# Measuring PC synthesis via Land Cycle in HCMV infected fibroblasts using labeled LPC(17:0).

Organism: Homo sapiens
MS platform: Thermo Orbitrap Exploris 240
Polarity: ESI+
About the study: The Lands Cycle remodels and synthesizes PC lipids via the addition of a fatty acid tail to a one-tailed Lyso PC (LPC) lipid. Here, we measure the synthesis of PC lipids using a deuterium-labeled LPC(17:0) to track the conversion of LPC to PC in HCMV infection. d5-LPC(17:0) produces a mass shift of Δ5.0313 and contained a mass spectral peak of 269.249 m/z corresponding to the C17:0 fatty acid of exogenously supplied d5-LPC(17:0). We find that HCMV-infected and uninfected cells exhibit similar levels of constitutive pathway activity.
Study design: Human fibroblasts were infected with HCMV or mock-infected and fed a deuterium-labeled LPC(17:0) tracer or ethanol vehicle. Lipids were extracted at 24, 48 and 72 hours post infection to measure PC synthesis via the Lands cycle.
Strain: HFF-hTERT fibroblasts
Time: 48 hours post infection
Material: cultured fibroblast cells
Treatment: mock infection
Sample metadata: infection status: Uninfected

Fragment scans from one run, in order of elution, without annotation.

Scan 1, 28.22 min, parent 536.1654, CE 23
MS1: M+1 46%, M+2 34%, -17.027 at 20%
299.0612[100]|281.0518[30]|503.1069[28]|248.0446[27]|235.0625[25]
73.9534[23]

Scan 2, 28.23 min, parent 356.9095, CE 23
332.6804[100]|103.4533[99]|72.5727[99]|136.0912[96]|57.6638[94]
51.8118[91]|105.1485[88]|101.1757[87]|83.5235[84]|77.6113[84]
89.8542[83]

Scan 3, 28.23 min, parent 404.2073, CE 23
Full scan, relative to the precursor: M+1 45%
370.0078[100]|79.8836[96]|81.8923[91]|50.0253[88]|364.7379[86]
86.0222[83]

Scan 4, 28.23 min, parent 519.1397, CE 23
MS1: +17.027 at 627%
299.0602[100]|100.2082[59]|70.5386[58]|146.6938[57]|167.0563[56]
128.8147[55]|467.7943[51]|91.7270[50]|114.2538[46]

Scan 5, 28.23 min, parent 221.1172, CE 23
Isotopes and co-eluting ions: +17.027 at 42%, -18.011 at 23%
221.1169[100]|90.9767[34]|55.3512[11]|118.6344[10]|174.7508[10]
128.3979[9]|102.1772[9]

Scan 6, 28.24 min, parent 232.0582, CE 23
232.0579[100]|151.8254[16]|93.9551[15]|180.8252[15]|84.0169[14]
73.0190[12]

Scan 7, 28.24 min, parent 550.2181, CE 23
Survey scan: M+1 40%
303.0159[100]|172.1562[78]|301.9451[78]|405.1350[75]|91.0474[74]
189.0174[73]|354.7488[71]|63.8940[68]

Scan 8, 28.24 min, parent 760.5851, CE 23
299.0615[100]|184.0733[82]|301.0585[64]|505.1061[53]|300.0634[50]
359.0294[45]|417.0355[45]|355.0696[43]|429.0889[34]|431.0852[33]
282.0516[29]|357.0673[28]|415.0390[27]|503.1076[27]|361.0279[26]
239.0951[26]|202.0891[22]|281.0511[22]|504.1069[22]|283.0495[22]
360.0306[20]|341.0192[18]|416.0369[17]|149.0449[17]|506.1047[17]
221.0845[17]|356.0701[17]|710.8943[15]|343.0172[14]|487.2196[14]
86.0939[13]|279.3340[13]

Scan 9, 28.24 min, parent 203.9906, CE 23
203.9906[100]|93.9088[14]|116.0217[13]|111.9751[12]

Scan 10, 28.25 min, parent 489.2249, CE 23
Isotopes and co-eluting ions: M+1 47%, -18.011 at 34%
489.2251[100]|312.8264[10]|457.2683[9]|366.3362[9]

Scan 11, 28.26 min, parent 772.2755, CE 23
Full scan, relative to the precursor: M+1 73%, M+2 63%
337.3787[100]|716.6858[94]|500.5157[88]|201.3495[88]|95.3867[84]
149.5276[77]

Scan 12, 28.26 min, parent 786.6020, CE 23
184.0735[100]|266.1069[100]|301.8384[97]|104.8792[87]

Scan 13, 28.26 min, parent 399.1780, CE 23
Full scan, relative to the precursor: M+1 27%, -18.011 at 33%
399.1778[100]|382.0161[2]|205.9124[2]|273.9534[2]|333.1372[2]
143.9757[2]

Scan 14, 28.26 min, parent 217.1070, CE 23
217.1068[100]|202.0891[47]|202.0658[39]|155.0704[33]|63.9638[25]
192.0927[24]|92.0979[24]|168.2085[24]|157.0209[22]|79.0129[22]

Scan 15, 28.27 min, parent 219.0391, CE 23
219.0385[100]|88.9781[15]|53.9202[15]

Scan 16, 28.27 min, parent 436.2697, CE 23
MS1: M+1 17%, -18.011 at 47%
398.8070[100]|93.1005[98]|347.2017[95]|264.8133[89]

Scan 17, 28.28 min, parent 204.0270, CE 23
204.0271[100]|46.9967[11]

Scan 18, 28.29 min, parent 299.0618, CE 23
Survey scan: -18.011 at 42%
299.0630[100]|253.8519[53]|226.1755[48]|250.2543[46]|272.0127[45]
172.1366[45]|108.9998[42]|218.9702[38]

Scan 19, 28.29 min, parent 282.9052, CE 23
202.0657[100]|69.6373[51]|114.2023[45]|107.3932[40]

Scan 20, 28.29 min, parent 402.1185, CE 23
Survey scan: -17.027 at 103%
66.4602[100]|63.5489[89]|377.6670[89]|67.8919[88]|75.1941[85]
291.6412[82]|60.2681[82]|64.9321[81]|84.6938[81]|98.3390[78]
73.7166[77]|104.6301[75]

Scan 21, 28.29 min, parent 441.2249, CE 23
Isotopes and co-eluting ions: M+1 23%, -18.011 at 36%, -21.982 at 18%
441.2245[100]|63.8959[4]|189.0015[4]

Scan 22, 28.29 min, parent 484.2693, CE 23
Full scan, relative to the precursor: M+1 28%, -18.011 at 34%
484.2735[100]|338.0663[49]|278.2694[49]|482.0902[49]|153.0415[46]
352.0942[46]|65.0730[45]

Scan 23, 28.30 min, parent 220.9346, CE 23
90.9766[100]|138.9924[22]|114.9899[21]|140.9480[20]|112.8836[20]
52.0330[19]

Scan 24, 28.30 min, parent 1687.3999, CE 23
202.0890[100]|913.4017[80]|660.0297[66]|614.1705[64]|500.0210[60]

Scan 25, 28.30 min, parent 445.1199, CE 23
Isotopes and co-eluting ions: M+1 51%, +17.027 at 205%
359.0284[100]|51.9491[45]|392.9376[39]|56.0086[38]|386.3463[38]

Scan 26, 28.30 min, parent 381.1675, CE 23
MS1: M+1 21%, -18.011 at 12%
381.1673[100]|202.0656[14]|346.0693[7]|138.8248[6]

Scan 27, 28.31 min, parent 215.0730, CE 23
215.0725[100]|204.9337[33]|48.9821[26]|198.9445[23]|94.1085[21]

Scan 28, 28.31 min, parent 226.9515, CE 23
203.0856[100]|202.0657[29]|90.9767[20]|170.0198[15]|66.0403[15]
168.0355[14]|108.1285[13]

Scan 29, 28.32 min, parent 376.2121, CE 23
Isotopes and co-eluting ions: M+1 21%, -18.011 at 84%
99.0647[100]|161.9368[100]|358.2602[97]|83.9052[96]|175.8837[88]

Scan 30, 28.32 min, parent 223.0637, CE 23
223.0633[100]|118.8896[20]|101.8789[18]|104.0758[17]

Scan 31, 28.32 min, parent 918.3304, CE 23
354.1833[100]|325.1140[89]|762.4385[85]|526.2961[79]|628.1202[76]
558.8046[74]

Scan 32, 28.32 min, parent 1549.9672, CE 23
659.2178[100]|523.1711[92]|224.5969[92]|175.9169[91]|214.1168[87]
208.6796[82]

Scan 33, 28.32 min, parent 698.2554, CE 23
369.1235[100]|295.1015[77]|239.0953[73]|221.0840[67]|278.8675[56]
683.2656[55]|391.3474[55]|524.2812[52]|373.8116[49]

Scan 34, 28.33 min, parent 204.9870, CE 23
204.9868[100]|88.9782[20]|83.0346[13]|89.1000[11]|202.1397[11]

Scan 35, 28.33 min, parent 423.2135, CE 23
423.2131[100]|88.9782[21]|78.8884[19]|315.0084[17]|211.1518[16]
95.0488[15]

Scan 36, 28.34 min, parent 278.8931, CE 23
202.0657[100]|248.8160[65]|53.9249[51]|168.0852[51]|121.1209[47]

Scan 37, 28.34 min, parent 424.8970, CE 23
395.8503[100]|88.9959[97]|239.8583[96]|62.0333[92]

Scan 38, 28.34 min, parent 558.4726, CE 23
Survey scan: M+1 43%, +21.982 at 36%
407.9048[100]|88.1026[97]|332.9387[97]|412.2733[88]

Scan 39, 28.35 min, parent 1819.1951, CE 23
698.6231[100]|746.4490[84]|1754.2522[82]|268.4097[81]|324.8048[77]
275.9319[74]

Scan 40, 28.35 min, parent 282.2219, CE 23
282.2215[100]|202.0656[65]|103.9883[32]|180.8180[26]
